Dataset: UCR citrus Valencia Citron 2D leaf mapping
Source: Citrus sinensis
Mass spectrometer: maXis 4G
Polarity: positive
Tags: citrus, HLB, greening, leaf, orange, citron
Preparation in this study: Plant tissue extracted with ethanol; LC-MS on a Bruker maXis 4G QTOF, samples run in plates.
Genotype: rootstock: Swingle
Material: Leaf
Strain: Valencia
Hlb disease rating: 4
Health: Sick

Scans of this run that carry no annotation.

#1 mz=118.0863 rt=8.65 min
mz RelativeIntensity
108.015 9
118.086 100

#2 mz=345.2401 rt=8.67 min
mz RelativeIntensity
96.089 5
107.084 13
144.814 8
163.074 4
172.978 7
190.905 7
195.051 5
204.187 11
216.889 6
230.872 5
240.236 11
279.153 7
298.921 8
305.247 12
306.184 12
330.087 8
342.343 15
345.241 100

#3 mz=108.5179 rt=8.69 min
mz RelativeIntensity
86.005 34
87.003 100
96.009 28
97.007 33

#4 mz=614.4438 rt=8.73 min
mz RelativeIntensity
83.048 8
89.064 7
90.062 6
119.087 8
149.130 7
177.136 9
181.106 6
191.154 8
191.180 10
196.114 8
197.134 6
209.137 8
242.204 7
261.188 7
265.204 6
268.870 7
335.125 7
335.864 7
371.215 6
381.273 9
435.276 6
511.967 7
513.405 7
514.134 6
529.971 6
537.414 7
596.429 6
614.442 100

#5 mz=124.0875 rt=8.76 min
mz RelativeIntensity
107.056 5
124.087 100

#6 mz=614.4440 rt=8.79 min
mz RelativeIntensity
89.061 6
133.089 7
161.098 5
163.153 4
167.109 4
172.125 5
173.140 4
177.112 4
187.057 4
187.150 4
225.164 4
233.163 4
241.078 4
256.190 5
300.157 4
303.057 6
363.268 5
368.852 4
376.168 4
415.255 4
442.815 4
460.036 4
480.150 4
519.397 5
590.303 4
597.375 4
611.427 5
614.441 100

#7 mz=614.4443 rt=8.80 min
mz RelativeIntensity
100.076 5
121.102 5
133.086 5
133.103 9
139.118 6
149.131 5
189.125 4
201.168 5
209.126 6
213.163 5
228.128 5
297.183 5
297.222 5
310.092 5
359.220 7
415.268 7
417.304 6
471.453 5
483.887 5
518.191 5
532.738 6
537.395 6
578.973 5
597.367 6
611.351 8
611.458 6
612.367 5
614.442 100

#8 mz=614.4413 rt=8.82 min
mz RelativeIntensity
131.119 7
133.100 7
136.962 6
147.116 6
159.115 6
173.127 8
175.147 13
178.121 9
201.076 8
222.156 8
225.078 7
253.194 6
268.053 6
278.077 6
294.238 9
304.894 9
307.231 7
313.252 7
316.776 9
339.107 6
346.192 8
417.309 6
435.313 6
493.333 6
555.411 6
593.057 7
597.452 6
614.445 100

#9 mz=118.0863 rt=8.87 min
mz RelativeIntensity
76.931 5
118.087 100

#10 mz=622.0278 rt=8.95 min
mz RelativeIntensity
135.123 8
149.061 9
183.955 8
190.977 9
212.912 11
213.038 8
224.161 11
243.159 9
243.943 7
257.845 7
319.865 9
331.962 8
337.108 9
343.242 9
352.939 14
367.190 9
383.175 8
413.978 10
456.000 9
477.986 10
512.285 9
520.833 8
539.132 9
539.994 11
545.180 8
601.415 19
619.447 12
622.026 100

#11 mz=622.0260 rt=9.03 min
mz RelativeIntensity
95.088 8
181.129 10
203.071 7
206.971 8
210.106 8
221.151 7
239.142 8
276.168 8
280.214 7
290.043 7
299.879 7
311.953 7
347.953 8
366.270 9
431.180 8
447.726 9
457.983 11
513.198 7
528.794 7
574.736 8
576.046 11
582.250 7
601.263 7
601.425 20
605.316 8
619.217 11
619.365 7
622.028 100

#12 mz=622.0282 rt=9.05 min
mz RelativeIntensity
123.115 4
130.043 5
152.938 4
165.131 5
185.953 4
210.923 4
220.060 3
246.932 7
250.074 5
261.123 4
267.294 4
269.935 5
331.223 3
331.962 4
337.106 5
346.801 4
367.268 3
400.125 4
412.966 5
474.179 4
475.991 3
509.264 4
536.626 5
540.005 15
541.021 5
556.882 5
576.603 6
622.031 100

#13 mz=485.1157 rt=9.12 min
mz RelativeIntensity
95.084 7
107.968 7
149.050 5
186.076 6
220.861 5
223.066 9
225.054 5
230.014 6
249.821 5
257.269 6
268.880 6
283.068 8
285.107 6
291.023 6
299.063 6
301.062 7
303.053 5
358.068 5
365.864 5
375.178 10
376.105 7
393.897 5
411.024 6
436.088 5
441.812 5
451.875 8
453.504 6
485.113 100

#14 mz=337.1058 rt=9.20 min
mz RelativeIntensity
184.864 12
186.979 9
191.179 7
204.185 9
208.900 11
222.895 8
244.856 5
244.886 7
261.932 8
265.140 9
279.202 9
287.919 9
316.058 7
334.166 12
337.103 100

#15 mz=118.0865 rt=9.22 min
mz RelativeIntensity
76.929 6
102.957 6
108.010 6
118.088 100

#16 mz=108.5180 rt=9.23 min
mz RelativeIntensity
96.009 10
98.016 15
98.512 100
99.533 12
104.165 13
108.516 13

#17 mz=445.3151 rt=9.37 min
mz RelativeIntensity
83.051 3
96.088 2
109.101 2
112.052 2
124.087 3
129.055 3
141.094 2
142.091 2
169.089 7
183.177 4
187.098 4
217.079 2
228.077 2
241.218 100
242.222 10
243.060 3
245.138 21
260.924 3
331.164 2
334.119 4
335.120 3
338.189 2
403.185 4
425.924 3
427.148 3
427.305 11
428.327 2
443.391 3

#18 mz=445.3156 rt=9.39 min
mz RelativeIntensity
83.089 6
90.977 5
123.117 4
136.020 4
169.092 5
183.176 5
187.067 6
198.008 4
198.042 4
209.093 5
220.202 5
226.953 5
240.014 5
241.184 7
241.217 100
242.212 6
242.238 10
243.211 5
279.856 4
285.245 4
328.896 5
338.194 5
394.725 5
401.096 6
420.807 5
427.306 21
428.313 5
443.314 4

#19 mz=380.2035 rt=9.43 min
mz RelativeIntensity
83.087 13
91.038 18
101.026 14
151.021 21
153.025 10
176.900 10
185.053 13
199.996 12
201.072 16
215.035 16
229.091 11
243.101 15
251.101 11
257.077 37
273.075 10
281.102 11
282.073 13
297.350 12
299.116 63
300.119 21
313.139 42
319.195 12
331.050 15
337.185 11
338.247 11
351.209 11
378.317 15
380.209 100

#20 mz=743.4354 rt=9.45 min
mz RelativeIntensity
109.028 4
151.140 2
236.147 3
245.069 4
247.130 4
259.043 4
281.176 5
291.185 4
337.264 5
344.279 2
367.115 2
385.973 3
418.473 2
424.807 3
465.035 3
465.129 3
465.197 4
519.308 3
520.294 3
542.394 3
543.404 4
560.388 3
561.422 4
665.327 3
683.840 3
709.013 3
722.344 3
743.431 100

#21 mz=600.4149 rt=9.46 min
mz RelativeIntensity
119.079 18
147.115 17
151.076 27
157.101 28
158.109 29
171.116 31
185.134 20
186.137 25
187.110 17
207.109 33
207.138 21
233.134 18
233.153 24
236.117 25
249.158 20
253.158 19
269.205 18
270.211 17
294.199 16
319.216 16
352.238 18
367.265 23
373.268 16
436.336 17
521.369 19
565.406 36
583.416 33
600.422 100

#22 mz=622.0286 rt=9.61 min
mz RelativeIntensity
97.103 6
109.102 6
147.092 10
203.172 5
245.928 7
254.041 5
264.923 6
270.009 6
271.082 5
333.944 5
333.988 5
373.966 5
393.983 7
408.068 6
412.273 7
434.769 7
434.987 7
445.283 5
454.060 8
455.987 10
504.741 6
507.212 5
521.695 6
540.004 9
540.988 5
581.367 5
603.345 5
622.027 100

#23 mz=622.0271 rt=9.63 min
mz RelativeIntensity
141.066 7
186.966 7
290.015 5
307.043 7
322.207 6
349.962 6
352.989 7
362.884 6
393.976 16
411.002 6
414.985 8
430.994 5
452.322 8
454.698 6
477.997 10
520.210 5
525.230 6
527.664 9
537.735 6
539.069 5
539.960 6
540.990 6
558.020 7
577.280 6
581.696 7
597.111 6
620.398 6
622.027 100

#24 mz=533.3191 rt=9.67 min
mz RelativeIntensity
97.028 6
114.924 8
117.996 9
144.984 6
151.810 9
182.873 6
195.085 5
202.891 7
220.111 8
221.105 6
233.071 6
234.128 13
235.139 21
237.162 6
242.010 6
250.102 7
250.159 100
251.125 6
251.162 26
252.167 6
348.956 6
373.897 6
425.890 6
434.788 6
459.706 6
474.327 6
507.735 6
510.978 7

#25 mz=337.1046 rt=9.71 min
mz RelativeIntensity
111.120 11
135.086 11
140.961 8
148.123 9
166.023 14
168.172 6
187.095 6
195.130 7
203.128 9
217.158 6
221.027 9
229.073 4
235.170 8
243.213 6
247.053 8
251.919 6
289.251 5
291.143 11
299.238 4
308.173 8
315.852 4
317.245 7
320.257 9
335.262 12
337.106 100

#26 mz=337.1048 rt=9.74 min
mz RelativeIntensity
98.982 7
105.029 6
111.039 7
140.066 5
142.977 4
159.044 8
173.096 5
178.785 8
210.107 8
235.953 7
247.018 6
248.114 8
251.179 6
252.948 4
268.870 6
289.253 6
294.897 4
309.102 6
311.905 6
317.245 6
318.247 7
335.256 18
337.104 100

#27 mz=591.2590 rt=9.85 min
mz RelativeIntensity
215.055 1
367.691 1
416.194 1
431.215 1
444.229 2
445.229 3
457.241 1
458.208 2
459.247 2
460.239 2
470.255 1
472.229 2
473.232 6
474.251 1
475.235 1
476.223 3
485.241 1
487.249 9
488.249 3
489.254 3
503.252 1
505.219 2
519.275 1
531.238 6
532.249 4
535.256 2
589.256 1
591.260 100

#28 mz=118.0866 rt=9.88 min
mz RelativeIntensity
107.018 9
118.086 100

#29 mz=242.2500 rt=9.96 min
mz RelativeIntensity
85.094 3
98.067 9
114.982 6
133.972 4
141.991 5
146.956 5
150.138 5
185.104 8
189.058 12
193.913 4
200.050 4
201.034 5
201.048 6
201.973 6
214.086 7
225.101 5
232.914 5
233.884 4
235.882 6
242.250 100

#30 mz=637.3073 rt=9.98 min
mz RelativeIntensity
119.087 2
147.123 3
163.017 2
175.016 3
227.041 2
239.043 3
242.242 2
244.222 2
257.056 1
295.112 2
295.920 2
337.023 19
338.027 2
393.086 10
394.098 5
441.835 2
519.275 2
525.177 8
526.179 4
531.363 2
581.064 2
581.166 2
581.248 34
582.248 15
583.261 2
617.103 2
635.285 2
637.306 100

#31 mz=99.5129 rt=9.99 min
mz RelativeIntensity
89.006 65
90.948 35
96.010 52
96.985 31
97.011 100
97.097 41
98.006 61

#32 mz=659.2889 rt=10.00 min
mz RelativeIntensity
181.131 10
187.014 13
229.089 9
242.187 12
261.058 10
262.995 7
269.080 10
299.167 11
321.022 11
337.208 8
339.019 9
415.162 11
429.197 8
479.992 8
494.878 10
497.192 8
579.490 9
581.244 8
582.251 9
584.262 17
591.618 11
611.452 10
635.725 8
638.309 17
639.316 10
656.399 39
657.300 10
659.288 100

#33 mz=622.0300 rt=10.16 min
mz RelativeIntensity
95.048 8
125.989 16
184.970 9
204.972 7
212.916 8
233.134 6
250.912 9
258.935 6
261.227 7
275.922 7
282.854 6
287.092 8
292.196 7
314.276 9
331.958 7
344.944 6
367.752 10
418.833 7
477.968 9
527.695 7
538.387 9
539.993 7
554.618 8
558.015 18
567.714 9
603.462 14
604.459 8
622.026 100

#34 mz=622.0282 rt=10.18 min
mz RelativeIntensity
131.070 9
192.088 13
215.032 9
223.045 8
226.915 13
254.924 7
267.941 11
285.953 10
291.220 13
308.332 7
313.274 8
331.948 7
336.925 9
336.956 7
372.014 8
378.771 11
391.735 8
473.669 11
500.829 10
511.130 8
533.309 9
541.024 7
558.014 8
568.495 9
602.508 7
615.860 9
619.351 9
622.033 100

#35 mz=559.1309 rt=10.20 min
mz RelativeIntensity
91.054 6
117.000 4
166.982 3
210.867 4
215.991 3
223.064 11
224.065 10
225.056 13
227.042 9
245.020 4
247.040 3
286.996 5
299.058 3
300.065 4
301.057 16
303.051 7
332.747 3
336.269 4
350.865 4
355.068 4
356.069 8
357.076 15
371.100 7
372.135 5
373.100 21
475.212 5
524.993 5
559.130 100

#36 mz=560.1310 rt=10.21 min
mz RelativeIntensity
82.986 4
95.088 3
210.035 3
224.063 3
225.060 9
226.043 3
228.040 7
265.980 4
266.020 3
287.010 6
298.087 4
301.060 5
356.031 5
356.081 5
357.061 4
358.069 4
372.106 3
373.090 5
374.099 9
375.096 7
427.704 3
435.860 3
450.754 4
473.953 3
520.211 4
537.505 4
544.074 5
560.132 100

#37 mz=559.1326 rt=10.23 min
mz RelativeIntensity
177.004 3
210.030 3
223.065 8
224.064 6
225.058 10
226.043 3
226.067 3
227.043 3
275.213 2
283.057 2
299.054 5
301.064 10
302.827 3
303.980 3
316.127 4
357.066 7
358.070 4
365.045 3
371.096 3
372.100 6
373.034 2
373.092 12
375.099 6
384.075 3
412.937 2
448.092 4
521.116 3
559.132 100

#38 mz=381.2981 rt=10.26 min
mz RelativeIntensity
125.131 9
149.011 7
151.020 9
171.018 7
188.039 10
205.033 7
217.034 14
245.157 10
259.101 12
270.804 8
274.827 7
279.838 9
282.851 7
283.857 8
313.149 21
313.210 8
314.163 8
337.140 9
338.336 16
355.254 14
357.192 22
358.785 9
359.257 8
360.170 8
361.056 8
373.867 11
378.921 9
381.294 100

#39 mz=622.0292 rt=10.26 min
mz RelativeIntensity
117.088 11
175.131 12
184.900 11
216.128 8
244.913 12
245.182 10
284.081 9
284.300 8
291.222 12
320.686 10
337.100 23
339.111 9
348.944 9
381.301 9
394.923 8
413.982 9
423.155 8
453.224 8
477.998 14
479.018 12
540.002 13
558.026 17
575.676 11
578.988 10
589.027 9
598.723 9
605.146 8
622.026 100

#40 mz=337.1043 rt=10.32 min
mz RelativeIntensity
155.967 7
162.052 11
174.986 7
203.019 7
212.204 10
214.958 6
234.862 7
288.880 8
300.048 7
310.852 7
312.819 8
333.233 6
337.104 100

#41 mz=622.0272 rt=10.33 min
mz RelativeIntensity
177.139 6
224.107 8
249.047 6
267.947 6
292.922 6
307.849 7
331.949 8
332.888 9
336.953 6
349.964 7
381.297 7
392.120 6
396.304 6
418.782 6
476.005 7
482.856 9
485.308 6
491.174 7
493.996 7
500.220 7
514.417 6
535.132 6
544.386 10
558.876 6
563.266 8
604.741 9
620.437 10
622.024 100

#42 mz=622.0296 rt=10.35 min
mz RelativeIntensity
149.103 7
182.876 5
182.973 8
249.897 5
250.907 5
270.981 5
287.946 6
289.947 5
290.922 5
291.940 6
302.970 5
306.894 5
310.011 5
350.911 6
353.947 5
393.978 9
475.986 5
493.195 8
502.232 6
512.343 5
540.012 21
558.013 9
564.254 5
577.709 5
601.439 5
605.239 6
619.364 5
622.026 100

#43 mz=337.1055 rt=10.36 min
mz RelativeIntensity
81.073 11
184.997 8
200.051 9
208.872 10
212.885 6
221.088 9
258.861 10
293.901 8
308.903 9
312.910 13
319.294 7
324.896 6
337.107 100

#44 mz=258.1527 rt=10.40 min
mz RelativeIntensity
85.103 45
131.001 40
136.090 18
149.014 68
166.985 16
167.014 14
174.098 21
177.050 14
186.092 17
190.040 14
198.066 14
201.055 29
202.060 16
205.049 55
215.030 14
216.081 19
217.050 56
217.147 100
218.084 19
226.118 22
226.153 78
227.066 31
229.049 85
232.906 20
233.892 15
234.898 22
243.068 16
256.267 23

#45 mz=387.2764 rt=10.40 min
mz RelativeIntensity
84.092 18
85.101 26
96.090 18
111.118 16
113.125 12
127.108 15
142.992 12
163.996 14
166.985 22
180.000 12
215.054 15
219.024 12
237.115 19
237.168 12
241.020 25
243.017 18
249.258 13
255.040 13
267.265 59
268.274 32
331.082 12
338.190 13
341.304 33
342.313 27
347.849 14
356.216 12
377.214 16
387.276 100

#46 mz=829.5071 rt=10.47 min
mz RelativeIntensity
191.136 3
192.007 3
260.205 3
269.173 6
303.165 4
313.272 8
333.248 3
336.266 7
465.211 12
497.299 3
507.403 5
519.291 15
520.294 4
521.313 5
611.461 4
743.214 5
743.344 3
743.433 100
743.502 5
744.370 3
744.435 33
744.693 3
745.446 8
746.448 4
811.497 15
812.491 6
825.967 5
829.510 93

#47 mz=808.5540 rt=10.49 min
mz RelativeIntensity
119.083 8
121.096 9
133.102 11
149.133 17
159.116 11
217.125 5
231.204 9
241.192 8
259.206 34
263.189 6
267.196 9
275.201 12
301.104 8
333.242 28
335.258 36
337.102 6
338.281 8
339.294 5
349.240 7
519.291 10
519.439 7
520.303 8
535.287 9
593.464 10
611.465 100
612.471 39
613.480 13
773.516 7

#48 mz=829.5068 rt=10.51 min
mz RelativeIntensity
127.043 5
143.088 5
159.117 7
202.047 7
207.135 5
331.186 6
335.255 13
465.211 18
507.406 12
508.419 5
519.291 15
530.385 5
588.278 6
589.594 6
612.473 9
626.878 6
651.430 5
688.378 5
714.052 5
743.428 100
744.437 25
745.443 11
811.507 6
812.509 9
817.279 5
825.957 10
827.492 7
829.505 89

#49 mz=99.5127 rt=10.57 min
mz RelativeIntensity
88.004 17
89.004 11
97.010 100
98.011 19

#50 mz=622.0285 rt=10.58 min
mz RelativeIntensity
177.034 8
210.926 9
236.951 6
245.939 6
284.164 5
291.942 7
310.012 8
333.964 7
345.228 7
354.778 6
367.264 8
369.845 7
377.036 9
385.263 7
388.923 7
393.972 10
455.984 11
464.659 6
477.975 8
478.980 7
520.372 6
543.550 6
545.646 6
558.009 7
558.984 7
574.650 7
619.383 11
622.031 100

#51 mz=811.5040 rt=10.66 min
mz RelativeIntensity
119.082 3
135.083 3
170.106 4
219.184 3
221.126 3
243.211 3
270.702 2
315.185 4
336.259 3
337.107 3
337.249 3
376.991 2
459.862 3
476.199 2
516.370 3
519.285 7
533.268 5
610.460 2
611.460 7
612.471 5
627.473 3
628.467 4
632.408 3
700.954 3
774.018 3
807.532 2
809.737 2
811.496 100
